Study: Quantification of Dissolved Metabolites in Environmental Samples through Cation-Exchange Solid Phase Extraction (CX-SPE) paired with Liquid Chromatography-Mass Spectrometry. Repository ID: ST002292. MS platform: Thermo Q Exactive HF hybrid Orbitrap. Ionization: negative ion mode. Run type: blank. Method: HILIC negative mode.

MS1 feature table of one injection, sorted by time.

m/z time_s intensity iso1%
228.034 458 1.6e5 -
94.997 458 4.8e4 -
146.045 459 5.9e4 -
174.078 459 5.5e4 -
190.002 460 1.2e5 -
144.066 460 1.1e5 -
184.109 460 1.0e5 -
61.004 460 4.7e4 -
227.650 460 4.2e4 -
94.029 461 9.5e4 -
194.502 461 8.0e4 -
170.082 461 4.8e4 -
84.044 462 5.3e4 -
138.030 462 4.4e4 -
156.030 462 4.2e4 -
114.935 463 2.4e5 -
61.996 463 2.2e5 -
355.099 463 1.2e5 -
130.050 464 2.0e5 -
191.997 464 1.3e5 -
112.040 464 8.3e4 -
79.956 464 2.9e5 -
152.002 464 1.4e5 -
221.155 464 4.3e4 -
94.963 465 4.6e4 -
420.171 466 4.3e4 -
93.034 467 3.1e5 8
223.007 467 9.4e4 -
123.970 468 2.1e5 -
144.030 468 6.6e4 -
79.956 469 3.5e5 -
95.975 469 1.4e5 -
168.992 469 6.2e4 -
152.986 470 1.8e5 -
122.967 470 1.8e5 -
119.034 470 1.1e5 -
93.972 470 5.4e4 -
132.867 471 1.1e5 -
134.864 471 8.5e4 -
371.220 472 5.7e4 -
